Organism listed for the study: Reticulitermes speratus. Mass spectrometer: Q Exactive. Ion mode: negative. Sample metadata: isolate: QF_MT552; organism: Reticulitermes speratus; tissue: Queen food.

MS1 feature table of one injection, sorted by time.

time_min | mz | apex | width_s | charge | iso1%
8.31 | 254.9759 | 1.5e4 | 17 | - | -
8.34 | 469.8319 | 1.9e4 | 52 | - | -
8.37 | 353.8962 | 1.6e4 | 94 | - | -
8.37 | 521.2150 | 1.4e4 | 28 | - | -
8.37 | 342.0075 | 1.2e4 | 56 | - | -
8.41 | 258.9522 | 2.2e4 | 12 | - | -
8.41 | 242.9757 | 1.8e4 | 150 | - | -
8.41 | 325.8622 | 1.2e4 | 15 | - | -
8.44 | 267.1968 | 3.0e4 | 12 | - | -
8.44 | 253.9186 | 2.7e4 | 27 | - | -
8.44 | 345.1557 | 1.6e4 | 34 | - | -
8.44 | 317.1246 | 1.4e4 | 107 | - | -
8.44 | 265.8510 | 1.2e4 | 31 | - | -
8.47 | 421.1886 | 4.4e4 | 8 | - | -
8.47 | 257.9545 | 2.2e4 | 14 | - | -
8.47 | 480.1712 | 1.3e4 | 19 | - | -
8.47 | 352.8375 | 1.3e4 | 18 | - | -
8.50 | 312.1724 | 6.8e4 | 16 | - | -
8.54 | 423.8371 | 1.5e4 | 61 | - | -
8.54 | 273.0981 | 1.2e4 | 8 | - | -
8.60 | 496.1585 | 1.9e4 | 42 | - | -
8.60 | 395.8651 | 1.4e4 | 26 | - | -
8.60 | 302.8987 | 1.1e4 | 33 | - | -
8.64 | 278.9874 | 1.6e4 | 122 | - | -
8.71 | 250.1448 | 9.0e4 | 437 | 1 | 16
8.71 | 346.8901 | 1.4e4 | 12 | - | -
8.71 | 391.1616 | 1.2e4 | 18 | - | -
8.74 | 335.8623 | 1.2e4 | 33 | - | -
8.74 | 419.1934 | 1.2e4 | 12 | - | -
8.77 | 238.9368 | 1.4e4 | 47 | - | -
8.77 | 249.1495 | 1.4e4 | 19 | - | -
8.77 | 308.8573 | 1.3e4 | 10 | - | -
8.80 | 479.8036 | 2.3e4 | 15 | - | -
8.80 | 411.0080 | 1.4e4 | 32 | - | -
8.80 | 363.9050 | 1.3e4 | 16 | - | -
8.80 | 371.9016 | 1.3e4 | 18 | - | -
8.80 | 299.1497 | 1.2e4 | 8 | - | -
8.84 | 500.7858 | 8.1e4 | 10 | - | -
8.84 | 656.7172 | 6.8e4 | 15 | - | -
8.84 | 658.7159 | 5.1e4 | 13 | - | -
8.84 | 509.7976 | 3.6e4 | 13 | - | -
8.84 | 557.8349 | 3.3e4 | 27 | - | -
8.84 | 539.7884 | 2.7e4 | 10 | - | -
8.84 | 349.8598 | 2.5e4 | 27 | - | -
8.84 | 342.8551 | 2.5e4 | 41 | - | -
8.84 | 502.7808 | 2.3e4 | 39 | - | -
8.84 | 276.9071 | 2.1e4 | 109 | - | -
8.84 | 434.8594 | 1.7e4 | 26 | - | -
8.84 | 388.8752 | 1.6e4 | 72 | - | -
8.84 | 274.9373 | 1.5e4 | 121 | - | -
8.84 | 352.8366 | 1.4e4 | 23 | - | -
8.84 | 383.2810 | 1.2e4 | 18 | - | -
8.87 | 595.2903 | 3.6e4 | 8 | - | -
8.87 | 241.8918 | 1.6e4 | 25 | - | -
8.87 | 226.9175 | 1.2e4 | 27 | - | -
8.91 | 236.9295 | 5.2e4 | 96 | - | -
8.91 | 441.7873 | 2.7e4 | 23 | - | -
8.91 | 349.8677 | 2.5e4 | 20 | - | -
8.91 | 246.8863 | 2.5e4 | 27 | - | -
8.91 | 249.9712 | 2.0e4 | 40 | - | -
8.91 | 250.9077 | 1.9e4 | 22 | - | -
8.91 | 480.9911 | 1.8e4 | 27 | - | -
8.91 | 441.8101 | 1.8e4 | 35 | - | -
8.91 | 234.9127 | 1.7e4 | 12 | - | -
8.91 | 262.9119 | 1.6e4 | 38 | - | -
8.91 | 271.1189 | 1.6e4 | 68 | - | -
8.94 | 376.8914 | 2.0e4 | 32 | - | -
8.94 | 508.7991 | 1.7e4 | 19 | - | -
8.94 | 455.7877 | 1.6e4 | 22 | - | -
8.94 | 367.9083 | 1.3e4 | 53 | - | -
8.98 | 344.9793 | 1.6e4 | 12 | - | -
9.01 | 422.3282 | 2.8e4 | 10 | - | -
9.01 | 648.9167 | 1.8e4 | 31 | - | -
9.01 | 260.9023 | 1.7e4 | 89 | - | -
9.01 | 237.9075 | 1.5e4 | 58 | - | -
9.04 | 419.9853 | 1.9e4 | 19 | - | -
9.04 | 257.1394 | 1.3e4 | 25 | - | -
9.08 | 437.8496 | 1.4e4 | 20 | - | -
9.11 | 532.0205 | 2.9e4 | 8 | - | -
9.11 | 248.9004 | 1.2e4 | 12 | - | -
9.14 | 299.9189 | 2.5e4 | 36 | - | -
9.14 | 371.9016 | 1.5e4 | 43 | - | -
9.14 | 444.8085 | 1.4e4 | 35 | - | -
9.14 | 449.8466 | 1.3e4 | 18 | - | -
9.14 | 310.8584 | 1.1e4 | 16 | - | -
9.18 | 421.2272 | 5.0e4 | 8 | - | -
9.18 | 366.8701 | 1.4e4 | 47 | - | -
9.18 | 277.1446 | 1.4e4 | 41 | - | -
9.18 | 315.1449 | 1.3e4 | 50 | - | -
9.21 | 324.8464 | 1.9e4 | 195 | - | -
9.21 | 277.9038 | 1.7e4 | 69 | - | -
9.21 | 317.8480 | 1.4e4 | 43 | - | -
9.21 | 297.8275 | 1.2e4 | 50 | - | -
9.25 | 382.8751 | 1.9e4 | 26 | - | -
9.25 | 277.8769 | 1.5e4 | 54 | - | -
9.25 | 335.8625 | 1.4e4 | 20 | - | -
9.25 | 363.9051 | 1.2e4 | 26 | - | -
9.25 | 324.9031 | 1.2e4 | 19 | - | -
9.25 | 283.9294 | 1.2e4 | 61 | - | -
9.25 | 331.1404 | 1.2e4 | 35 | - | -
9.28 | 245.1031 | 2.1e4 | 14 | - | -
9.28 | 382.0008 | 1.3e4 | 42 | - | -
9.28 | 343.8940 | 1.2e4 | 38 | - | -
9.31 | 485.2798 | 7.6e4 | 8 | - | -
9.31 | 425.8641 | 2.0e4 | 46 | - | -
9.31 | 272.9587 | 1.5e4 | 74 | - | -
9.31 | 262.9118 | 1.4e4 | 21 | - | -
9.35 | 344.8657 | 1.2e4 | 19 | - | -
9.35 | 301.1293 | 1.2e4 | 17 | - | -
9.38 | 342.1180 | 2.0e4 | 84 | - | -
9.38 | 257.1031 | 1.9e4 | 64 | - | -
9.38 | 350.8750 | 1.5e4 | 52 | - | -
9.38 | 312.9130 | 1.4e4 | 95 | - | -
9.41 | 529.8032 | 7.8e4 | 8 | - | -
9.41 | 656.7163 | 6.2e4 | 10 | - | -
9.41 | 658.7164 | 5.4e4 | 6 | - | -
9.41 | 529.3064 | 2.4e4 | 8 | - | -
9.41 | 351.8682 | 2.2e4 | 25 | - | -
9.41 | 455.8030 | 2.0e4 | 34 | - | -
9.41 | 299.8825 | 1.8e4 | 22 | - | -
9.41 | 337.9527 | 1.7e4 | 74 | - | -
9.41 | 317.1608 | 1.3e4 | 17 | - | -
9.45 | 496.7912 | 2.6e4 | 10 | - | -
9.45 | 434.8596 | 1.8e4 | 40 | - | -
9.45 | 381.8779 | 1.2e4 | 44 | - | -
9.45 | 434.1658 | 1.1e4 | 31 | - | -
9.49 | 469.8318 | 1.6e4 | 17 | - | -
9.49 | 283.9134 | 1.4e4 | 22 | - | -
9.53 | 516.2038 | 6.5e4 | 11 | - | -
9.53 | 340.8907 | 1.4e4 | 24 | - | -
9.53 | 337.8628 | 1.3e4 | 54 | - | -
9.53 | 482.8397 | 1.2e4 | 19 | - | -
9.56 | 443.2602 | 5.1e4 | 11 | - | -
9.56 | 409.2733 | 4.4e4 | 9 | - | -
9.56 | 436.2920 | 1.8e4 | 9 | - | -
9.56 | 254.9758 | 1.6e4 | 86 | - | -
9.56 | 359.1717 | 1.3e4 | 30 | - | -
9.56 | 277.1448 | 1.2e4 | 28 | - | -
9.56 | 302.8989 | 1.2e4 | 11 | - | -
9.59 | 233.9466 | 3.1e4 | 58 | - | -
9.59 | 288.9275 | 1.6e4 | 45 | - | -
9.59 | 298.9238 | 1.6e4 | 67 | - | -
9.63 | 500.7854 | 6.4e4 | 23 | - | -
9.63 | 358.8105 | 3.2e4 | 50 | - | -
9.63 | 395.7811 | 2.3e4 | 19 | - | -
9.63 | 278.8532 | 2.2e4 | 31 | - | -
9.63 | 360.8817 | 2.1e4 | 72 | - | -
9.63 | 315.8503 | 2.0e4 | 116 | - | -
9.63 | 273.0983 | 1.9e4 | 43 | - | -
9.63 | 455.7877 | 1.9e4 | 36 | - | -
9.63 | 467.8366 | 1.3e4 | 24 | - | -
9.63 | 305.9266 | 1.3e4 | 43 | - | -
9.63 | 423.8369 | 1.2e4 | 15 | - | -
9.63 | 457.7861 | 1.1e4 | 17 | - | -
9.66 | 353.8826 | 1.9e4 | 155 | - | -
9.66 | 298.1567 | 1.8e4 | 22 | - | -
9.66 | 354.8354 | 1.5e4 | 48 | - | -
9.66 | 241.8918 | 1.5e4 | 24 | - | -
9.66 | 364.8745 | 1.4e4 | 30 | - | -
9.70 | 595.2908 | 2.1e4 | 8 | - | -
9.70 | 283.9294 | 1.3e4 | 21 | - | -
9.73 | 529.8032 | 7.2e4 | 23 | - | -
9.73 | 359.8715 | 1.6e4 | 54 | - | -
9.73 | 441.8102 | 1.5e4 | 48 | - | -
9.73 | 299.8824 | 1.4e4 | 9 | - | -
9.73 | 383.2807 | 1.3e4 | 15 | - | -
9.73 | 329.1611 | 1.3e4 | 52 | - | -
9.73 | 232.9249 | 1.2e4 | 96 | - | -
9.77 | 261.8511 | 4.3e4 | 77 | - | -
9.77 | 661.7132 | 2.6e4 | 19 | - | -
9.77 | 502.7811 | 2.3e4 | 17 | - | -
9.77 | 359.9743 | 2.2e4 | 85 | - | -
9.77 | 361.1510 | 1.8e4 | 19 | - | -
9.77 | 550.8005 | 1.7e4 | 26 | - | -
9.77 | 375.1666 | 1.3e4 | 23 | - | -
9.81 | 345.1557 | 1.9e4 | 122 | - | -
9.81 | 334.8805 | 1.7e4 | 34 | - | -
9.81 | 385.8345 | 1.6e4 | 56 | - | -
9.81 | 238.9368 | 1.4e4 | 30 | - | -
9.81 | 419.1932 | 1.2e4 | 27 | - | -
9.85 | 335.9247 | 2.5e4 | 58 | - | -
9.85 | 424.8189 | 2.4e4 | 73 | - | -
9.85 | 246.8865 | 1.6e4 | 52 | - | -
9.85 | 291.8655 | 1.5e4 | 27 | - | -
9.85 | 419.9859 | 1.5e4 | 17 | - | -
9.88 | 339.8765 | 2.0e4 | 155 | - | -
9.88 | 336.8797 | 1.9e4 | 69 | - | -
9.88 | 423.8362 | 1.4e4 | 22 | - | -
9.88 | 241.8997 | 1.2e4 | 26 | - | -
9.91 | 241.9463 | 1.7e4 | 46 | - | -
9.91 | 333.1554 | 1.3e4 | 14 | - | -
9.94 | 249.9712 | 1.9e4 | 175 | - | -
9.94 | 335.8623 | 1.3e4 | 25 | - | -
9.97 | 361.1672 | 4.9e4 | 8 | - | -
9.97 | 423.1382 | 4.6e4 | 10 | - | -
9.97 | 498.1601 | 4.1e4 | 8 | - | -
9.97 | 484.1084 | 3.4e4 | 8 | - | -
9.97 | 243.1965 | 3.0e4 | 8 | - | -
9.97 | 427.1594 | 2.7e4 | 8 | - | -
9.97 | 313.1652 | 1.7e4 | 89 | - | -
9.97 | 496.1584 | 1.6e4 | 31 | - | -
9.97 | 271.1189 | 1.6e4 | 48 | - | -
9.97 | 299.8825 | 1.3e4 | 50 | - | -
10.01 | 405.8643 | 1.9e4 | 328 | - | -
10.04 | 529.8034 | 9.5e4 | 16 | - | -
10.04 | 656.7172 | 7.7e4 | 14 | - | -
10.04 | 467.7868 | 4.5e4 | 18 | - | -
10.04 | 346.8649 | 3.0e4 | 20 | - | -
10.04 | 366.8701 | 1.8e4 | 64 | - | -
10.04 | 371.9016 | 1.8e4 | 16 | - | -
10.04 | 352.8372 | 1.7e4 | 14 | - | -
10.04 | 344.8221 | 1.6e4 | 22 | - | -
10.04 | 508.7994 | 1.4e4 | 12 | - | -
10.04 | 277.8768 | 1.3e4 | 56 | - | -
10.08 | 361.8900 | 4.2e4 | 22 | - | -
10.08 | 391.8722 | 1.8e4 | 52 | - | -
10.08 | 349.8682 | 1.8e4 | 41 | - | -
10.08 | 342.0078 | 1.8e4 | 79 | - | -
10.08 | 379.8659 | 1.7e4 | 24 | - | -
10.08 | 317.1244 | 1.7e4 | 48 | - | -
10.08 | 277.1445 | 1.6e4 | 54 | - | -
10.08 | 324.8591 | 1.4e4 | 24 | - | -
10.08 | 373.1871 | 1.1e4 | 33 | - | -
10.11 | 419.3024 | 8.4e4 | 10 | 1 | 26
10.11 | 257.9136 | 3.7e4 | 174 | - | -
10.11 | 425.8643 | 2.6e4 | 12 | - | -
10.11 | 387.8342 | 2.4e4 | 85 | - | -
10.11 | 472.2137 | 2.3e4 | 8 | - | -
10.11 | 486.7894 | 2.3e4 | 127 | - | -
10.11 | 308.8574 | 1.4e4 | 41 | - | -
10.15 | 382.8748 | 2.2e4 | 56 | - | -
10.15 | 353.8961 | 1.6e4 | 85 | - | -
10.15 | 359.8713 | 1.4e4 | 54 | - | -
10.18 | 258.9591 | 1.2e4 | 54 | - | -
10.18 | 238.9368 | 1.1e4 | 14 | - | -
10.22 | 313.2388 | 2.2e4 | 139 | - | -
10.22 | 317.8478 | 1.7e4 | 109 | - | -
10.22 | 340.8904 | 1.2e4 | 14 | - | -
10.22 | 283.9299 | 1.2e4 | 14 | - | -
10.25 | 273.0982 | 1.8e4 | 12 | - | -
10.25 | 493.8203 | 1.7e4 | 54 | - | -
10.28 | 254.9395 | 1.6e4 | 23 | - | -
10.28 | 254.9761 | 1.4e4 | 8 | - | -
10.32 | 251.1482 | 1.6e4 | 29 | - | -
10.32 | 316.8492 | 1.2e4 | 23 | - | -
10.32 | 230.9859 | 1.1e4 | 54 | - | -
10.35 | 298.9140 | 2.0e4 | 91 | - | -
10.35 | 364.9107 | 1.4e4 | 23 | - | -
10.35 | 331.1403 | 1.3e4 | 31 | - | -
10.35 | 330.8861 | 1.2e4 | 20 | - | -
10.39 | 500.7853 | 9.2e4 | 25 | - | -
10.39 | 516.2033 | 6.9e4 | 11 | - | -
10.39 | 324.8823 | 4.3e4 | 77 | - | -
10.39 | 539.7879 | 3.6e4 | 15 | - | -
10.39 | 479.8038 | 2.2e4 | 39 | - | -
10.39 | 455.7879 | 2.1e4 | 103 | - | -
10.39 | 505.8030 | 2.0e4 | 126 | - | -
10.39 | 442.1665 | 1.8e4 | 31 | - | -
10.39 | 234.9127 | 1.6e4 | 61 | - | -
10.39 | 298.1564 | 1.4e4 | 25 | - | -
10.39 | 325.8626 | 1.3e4 | 27 | - | -
10.39 | 269.9065 | 1.3e4 | 27 | - | -
10.39 | 289.1295 | 1.2e4 | 19 | - | -
10.43 | 341.1963 | 1.5e4 | 33 | - | -
10.43 | 342.1180 | 1.4e4 | 25 | - | -
10.43 | 237.9075 | 1.4e4 | 178 | - | -
10.43 | 480.9911 | 1.4e4 | 13 | - | -
10.46 | 232.8973 | 1.9e4 | 53 | - | -
10.46 | 369.8779 | 1.4e4 | 27 | - | -
10.49 | 443.2612 | 2.0e4 | 17 | - | -
10.49 | 346.8021 | 1.7e4 | 31 | - | -
10.49 | 267.9105 | 1.6e4 | 85 | - | -
10.49 | 320.9507 | 1.5e4 | 42 | - | -
10.49 | 310.8578 | 1.3e4 | 23 | - | -
10.49 | 301.1294 | 1.3e4 | 43 | - | -
10.49 | 299.1499 | 1.3e4 | 35 | - | -
10.49 | 317.9175 | 1.3e4 | 12 | - | -
10.49 | 389.1822 | 1.2e4 | 25 | - | -
10.49 | 299.1139 | 1.2e4 | 21 | - | -
10.52 | 472.2135 | 8.3e4 | 10 | - | -
10.52 | 334.8804 | 1.5e4 | 56 | - | -
10.52 | 370.8462 | 1.3e4 | 10 | - | -
10.52 | 288.9273 | 1.1e4 | 18 | - | -
10.52 | 297.8276 | 1.1e4 | 17 | - | -
10.56 | 550.8001 | 1.9e4 | 42 | - | -
10.56 | 533.7753 | 1.7e4 | 25 | - | -
10.56 | 513.7943 | 1.7e4 | 19 | - | -
10.56 | 354.8585 | 1.7e4 | 21 | - | -
10.56 | 348.8703 | 1.4e4 | 15 | - | -
10.56 | 325.8488 | 1.3e4 | 25 | - | -
10.56 | 340.8907 | 1.3e4 | 39 | - | -
10.56 | 240.9025 | 1.1e4 | 12 | - | -
10.56 | 349.8255 | 1.1e4 | 25 | - | -
10.59 | 326.8468 | 2.2e4 | 106 | - | -
10.59 | 449.8468 | 1.6e4 | 48 | - | -
10.59 | 350.8748 | 1.2e4 | 21 | - | -
10.63 | 249.1496 | 5.1e4 | 13 | - | -
10.63 | 378.7789 | 4.3e4 | 21 | - | -
10.63 | 515.7874 | 2.6e4 | 9 | - | -
10.63 | 527.8082 | 1.8e4 | 19 | - | -
10.63 | 494.7911 | 1.8e4 | 32 | - | -
10.63 | 337.8625 | 1.4e4 | 23 | - | -
10.63 | 354.8358 | 1.3e4 | 44 | - | -
10.63 | 379.8657 | 1.3e4 | 71 | - | -
10.63 | 418.8468 | 1.1e4 | 16 | - | -
10.67 | 529.8033 | 9.0e4 | 17 | - | -
10.67 | 658.7154 | 7.7e4 | 14 | - | -
10.67 | 390.8713 | 7.4e4 | 25 | - | -
10.67 | 465.7873 | 6.1e4 | 15 | - | -
10.67 | 498.7861 | 4.5e4 | 18 | - | -
10.67 | 509.7978 | 4.4e4 | 13 | - | -
10.67 | 416.8473 | 4.0e4 | 27 | - | -
10.67 | 369.8443 | 3.8e4 | 23 | - | -
10.67 | 557.8344 | 3.5e4 | 35 | - | -
10.67 | 304.8698 | 3.3e4 | 19 | - | -
10.67 | 497.7886 | 3.2e4 | 14 | - | -
10.67 | 395.7812 | 2.7e4 | 19 | - | -
10.67 | 289.8858 | 2.5e4 | 73 | - | -
10.67 | 457.7863 | 1.8e4 | 43 | - | -
10.67 | 246.8639 | 1.8e4 | 17 | - | -
10.67 | 457.8367 | 1.5e4 | 15 | - | -
10.67 | 273.0982 | 1.4e4 | 27 | - | -
10.67 | 231.8709 | 1.3e4 | 31 | - | -
10.70 | 317.8807 | 4.3e4 | 9 | - | -
10.70 | 279.8568 | 3.6e4 | 12 | - | -
10.70 | 281.9500 | 3.6e4 | 12 | - | -
10.70 | 305.8609 | 3.6e4 | 35 | - | -
10.70 | 315.1448 | 3.5e4 | 17 | - | -
10.70 | 287.1138 | 3.3e4 | 12 | - | -
10.70 | 340.8596 | 3.1e4 | 12 | - | -
10.70 | 291.8652 | 3.1e4 | 17 | - | -
10.70 | 229.9369 | 2.6e4 | 18 | - | -
10.74 | 298.2471 | 1.8e4 | 87 | - | -
10.74 | 239.1287 | 1.5e4 | 36 | - | -
10.74 | 305.9266 | 1.2e4 | 25 | - | -
10.74 | 339.8283 | 1.2e4 | 15 | - | -
10.77 | 295.2279 | 1.2e4 | 19 | - | -
10.77 | 317.1245 | 1.1e4 | 12 | - | -
10.80 | 335.8914 | 4.1e4 | 376 | - | -
10.80 | 328.9043 | 1.9e4 | 105 | - | -
10.80 | 321.8725 | 1.4e4 | 27 | - | -
10.80 | 389.1827 | 1.3e4 | 19 | - | -
10.80 | 329.1609 | 1.3e4 | 12 | - | -
10.80 | 346.8900 | 1.2e4 | 12 | - | -
10.84 | 407.2576 | 3.1e4 | 10 | - | -
10.84 | 434.1656 | 1.6e4 | 29 | - | -
10.84 | 477.2352 | 1.3e4 | 27 | - | -
10.87 | 419.1932 | 1.5e4 | 58 | - | -
10.94 | 288.9275 | 1.4e4 | 77 | - | -
10.94 | 354.8355 | 1.4e4 | 40 | - | -
10.94 | 457.1205 | 1.3e4 | 13 | - | -
10.94 | 290.9342 | 1.3e4 | 62 | - | -
10.94 | 294.9551 | 1.2e4 | 37 | - | -
10.97 | 306.8593 | 1.0e5 | 8 | - | -
10.97 | 297.2437 | 8.5e4 | 205 | - | -
10.97 | 306.9090 | 7.2e4 | 8 | - | -
10.97 | 227.8939 | 6.8e4 | 8 | - | -
11.01 | 505.8032 | 2.2e4 | 46 | - | -
11.01 | 376.8916 | 1.8e4 | 137 | - | -
11.01 | 345.1558 | 1.7e4 | 44 | - | -
11.01 | 383.8571 | 1.4e4 | 19 | - | -
11.01 | 240.9025 | 1.2e4 | 19 | - | -
11.05 | 370.8463 | 1.2e4 | 11 | - | -
11.08 | 344.9794 | 2.0e4 | 63 | - | -
11.16 | 310.8577 | 1.7e4 | 13 | - | -
11.16 | 450.8456 | 1.4e4 | 18 | - | -
11.16 | 417.2126 | 1.2e4 | 41 | - | -
11.19 | 321.8725 | 1.9e4 | 59 | - | -
11.19 | 349.8594 | 1.8e4 | 19 | - | -
11.19 | 385.8343 | 1.7e4 | 71 | - | -
11.19 | 480.8176 | 1.7e4 | 21 | - | -
11.19 | 274.9373 | 1.6e4 | 136 | - | -
11.19 | 320.9508 | 1.6e4 | 33 | - | -
11.19 | 336.8796 | 1.5e4 | 27 | - | -
11.19 | 434.8940 | 1.1e4 | 16 | - | -
11.23 | 363.9561 | 2.9e4 | 165 | - | -
11.23 | 349.8677 | 2.1e4 | 29 | - | -
11.23 | 313.1653 | 1.7e4 | 35 | - | -
11.23 | 331.1403 | 1.6e4 | 84 | - | -
11.23 | 357.1561 | 1.4e4 | 45 | - | -
11.23 | 350.8750 | 1.2e4 | 55 | - | -
11.23 | 298.9237 | 1.2e4 | 16 | - | -
11.23 | 246.8863 | 1.1e4 | 71 | - | -
11.26 | 423.8366 | 1.8e4 | 56 | - | -
11.26 | 403.1978 | 1.7e4 | 126 | - | -
11.26 | 366.8704 | 1.6e4 | 21 | - | -
11.26 | 238.9369 | 1.5e4 | 98 | - | -
11.30 | 317.9660 | 2.1e4 | 44 | - | -
11.30 | 494.7915 | 1.7e4 | 21 | - | -
11.30 | 337.8626 | 1.7e4 | 81 | - | -
11.30 | 700.9103 | 1.7e4 | 29 | - | -
11.30 | 313.8718 | 1.4e4 | 69 | - | -
11.30 | 233.9356 | 1.3e4 | 19 | - | -
11.30 | 291.9111 | 1.2e4 | 23 | - | -
11.30 | 242.9757 | 1.2e4 | 71 | - | -
11.30 | 363.9048 | 1.1e4 | 34 | - | -
11.33 | 251.1482 | 1.2e4 | 79 | - | -
11.36 | 301.1296 | 1.4e4 | 10 | - | -
11.36 | 260.9022 | 1.3e4 | 108 | - | -
11.39 | 792.8997 | 3.2e4 | 39 | - | -
